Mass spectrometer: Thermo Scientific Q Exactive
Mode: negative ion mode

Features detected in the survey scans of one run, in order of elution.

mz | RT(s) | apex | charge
379.064 | 707 | 5.6e4 | -
135.030 | 707 | 5.4e4 | -
297.244 | 707 | 3.8e4 | -
311.169 | 708 | 1.3e5 | -
413.116 | 708 | 9.2e4 | -
99.009 | 708 | 7.1e4 | -
331.097 | 708 | 5.7e4 | -
181.054 | 708 | 3.7e4 | -
289.050 | 709 | 2.4e5 | -
114.056 | 709 | 7.5e4 | -
288.054 | 709 | 6.5e4 | -
377.907 | 709 | 4.1e4 | -
167.997 | 709 | 3.9e4 | -
147.039 | 709 | 3.5e4 | -
298.160 | 709 | 3.5e4 | -
262.123 | 711 | 1.3e5 | -
379.385 | 711 | 1.1e5 | -
221.159 | 711 | 8.4e4 | -
116.112 | 711 | 7.6e4 | -
130.135 | 711 | 7.2e4 | -
461.149 | 711 | 5.0e4 | -
197.020 | 711 | 4.3e4 | -
407.137 | 711 | 3.8e4 | -
101.061 | 712 | 3.9e5 | 1
322.145 | 712 | 6.5e4 | -
120.987 | 712 | 5.1e4 | -
197.040 | 712 | 3.5e4 | -
244.114 | 714 | 2.8e5 | -
243.110 | 714 | 3.5e4 | -
140.964 | 715 | 1.0e5 | -
183.061 | 715 | 7.3e4 | -
367.028 | 715 | 6.1e4 | -
283.998 | 715 | 6.0e4 | -
377.130 | 715 | 6.0e4 | -
152.047 | 715 | 4.6e4 | -
74.016 | 718 | 4.9e4 | -
114.992 | 719 | 3.9e4 | -
176.984 | 721 | 7.6e4 | -
126.905 | 722 | 3.6e5 | -
94.005 | 722 | 7.1e4 | -
141.070 | 724 | 9.6e4 | -
95.010 | 724 | 5.7e4 | -
261.067 | 724 | 3.5e4 | -
103.040 | 725 | 1.3e5 | -
381.107 | 727 | 4.4e4 | -
160.025 | 728 | 6.0e4 | -
94.951 | 728 | 6.0e4 | -
243.082 | 728 | 3.9e4 | -
137.892 | 730 | 3.5e5 | -
98.967 | 730 | 2.5e5 | -
116.972 | 730 | 2.3e5 | -
208.935 | 730 | 1.9e5 | -
222.047 | 730 | 1.3e5 | -
119.947 | 730 | 9.3e4 | -
118.970 | 730 | 7.5e4 | -
225.027 | 730 | 6.1e4 | -
116.035 | 730 | 5.9e4 | -
180.926 | 730 | 3.9e4 | -
120.987 | 731 | 4.0e4 | -
162.068 | 733 | 4.7e4 | -
285.121 | 733 | 3.8e4 | -
141.071 | 737 | 8.3e4 | -
130.135 | 737 | 7.5e4 | -
116.112 | 737 | 6.3e4 | -
202.049 | 743 | 4.0e4 | -
115.051 | 747 | 9.4e4 | -
96.977 | 749 | 1.4e5 | -
116.973 | 749 | 5.1e4 | -
123.989 | 753 | 6.1e4 | -
134.973 | 753 | 3.6e4 | -
182.989 | 755 | 3.6e4 | -
112.937 | 758 | 5.2e4 | -
101.981 | 759 | 5.0e4 | -
198.954 | 761 | 5.1e4 | -
173.957 | 761 | 4.9e4 | -
228.932 | 762 | 2.0e5 | -
270.943 | 762 | 1.1e5 | -
286.974 | 762 | 7.5e4 | -
310.935 | 762 | 5.2e4 | -
334.897 | 762 | 4.3e4 | -
272.922 | 762 | 3.5e4 | -
244.906 | 762 | 3.4e4 | -
162.960 | 764 | 2.9e5 | -
188.939 | 764 | 1.6e5 | -
100.986 | 764 | 9.8e4 | -
144.975 | 764 | 6.9e4 | -
246.981 | 765 | 1.4e5 | -
143.991 | 765 | 9.5e4 | -
232.979 | 765 | 5.9e4 | -
268.925 | 765 | 4.1e4 | -
206.950 | 765 | 4.0e4 | -
280.957 | 765 | 3.8e4 | -
181.010 | 767 | 3.6e5 | 1
204.971 | 767 | 2.5e5 | -
294.904 | 767 | 6.2e4 | -
204.913 | 767 | 5.6e4 | -
328.985 | 767 | 4.3e4 | -
352.946 | 767 | 3.8e4 | -
154.947 | 768 | 3.0e5 | -
223.020 | 768 | 1.2e5 | -
174.955 | 768 | 3.7e4 | -
246.042 | 772 | 1.0e5 | -
116.032 | 772 | 7.0e4 | -
116.035 | 772 | 6.4e4 | -
186.021 | 772 | 4.6e4 | -
88.040 | 774 | 1.6e5 | -
245.997 | 774 | 1.2e5 | -
99.009 | 774 | 5.3e4 | -
285.990 | 774 | 4.7e4 | -
118.092 | 775 | 4.0e5 | -
222.036 | 775 | 2.2e5 | -
272.108 | 775 | 1.4e5 | -
196.994 | 775 | 1.3e5 | -
140.963 | 775 | 9.8e4 | -
262.029 | 775 | 5.1e4 | -
327.061 | 775 | 4.1e4 | -
304.039 | 775 | 3.8e4 | -
249.016 | 777 | 4.4e4 | -
189.077 | 777 | 3.6e4 | -
102.056 | 778 | 1.8e5 | -
168.028 | 778 | 1.4e5 | -
305.079 | 778 | 1.1e5 | -
303.055 | 778 | 9.7e4 | -
174.008 | 778 | 7.0e4 | -
140.033 | 778 | 6.5e4 | -
309.068 | 778 | 5.6e4 | -
287.086 | 778 | 5.5e4 | -
129.019 | 778 | 5.5e4 | -
205.072 | 778 | 4.5e4 | -
214.039 | 778 | 4.3e4 | -
350.123 | 778 | 4.1e4 | -
128.035 | 780 | 3.7e5 | 1
158.043 | 780 | 3.2e5 | -
281.073 | 780 | 2.2e5 | -
125.900 | 780 | 1.3e5 | -
293.029 | 780 | 1.2e5 | -
89.926 | 780 | 6.8e4 | -
216.019 | 780 | 6.2e4 | -
144.067 | 780 | 5.7e4 | -
115.007 | 780 | 5.3e4 | -
175.061 | 780 | 5.0e4 | -
235.987 | 780 | 5.0e4 | -
276.040 | 780 | 4.2e4 | -
292.016 | 781 | 3.4e5 | -
123.902 | 781 | 2.9e5 | -
202.033 | 781 | 1.8e5 | -
294.013 | 781 | 1.7e5 | -
233.992 | 781 | 1.3e5 | -
197.568 | 781 | 1.1e5 | -
180.051 | 781 | 1.1e5 | -
125.899 | 781 | 9.0e4 | -
400.132 | 781 | 8.7e4 | -
282.057 | 781 | 8.3e4 | -
353.050 | 781 | 8.3e4 | -
334.063 | 781 | 7.9e4 | -
130.135 | 781 | 7.4e4 | -
303.131 | 781 | 7.1e4 | -
341.095 | 781 | 6.8e4 | -
422.114 | 781 | 6.1e4 | -
296.009 | 781 | 5.8e4 | -
116.112 | 781 | 5.6e4 | -
176.010 | 781 | 5.3e4 | -
363.077 | 781 | 4.6e4 | -
275.056 | 781 | 4.3e4 | -
295.024 | 781 | 3.9e4 | -
293.016 | 781 | 3.6e4 | -
462.115 | 782 | 1.5e5 | -
235.954 | 782 | 1.4e5 | -
242.098 | 782 | 9.0e4 | -
278.001 | 782 | 6.9e4 | -
157.051 | 782 | 4.4e4 | -
232.925 | 782 | 4.0e4 | -
135.030 | 782 | 3.5e4 | -
147.030 | 784 | 9.1e4 | -
300.002 | 784 | 4.1e4 | -
116.935 | 784 | 3.5e4 | -
216.028 | 784 | 3.5e4 | -
192.911 | 785 | 3.6e5 | -
138.971 | 785 | 1.3e5 | -
218.942 | 785 | 1.2e5 | -
273.883 | 785 | 9.7e4 | -
137.987 | 785 | 5.1e4 | -
99.047 | 785 | 5.1e4 | -
112.041 | 785 | 4.1e4 | -
145.087 | 785 | 3.5e4 | -
141.070 | 787 | 1.0e5 | -
130.134 | 787 | 9.0e4 | -
409.001 | 787 | 7.2e4 | -
236.971 | 787 | 7.0e4 | -
130.034 | 787 | 6.5e4 | -
338.855 | 787 | 5.6e4 | -
185.082 | 787 | 5.4e4 | -
127.897 | 787 | 4.8e4 | -
112.999 | 787 | 4.3e4 | -
195.927 | 788 | 4.1e5 | -
79.957 | 788 | 3.4e5 | -
260.840 | 788 | 3.3e5 | -
314.877 | 788 | 2.5e5 | -
261.835 | 788 | 2.0e5 | -
176.917 | 788 | 1.8e5 | -
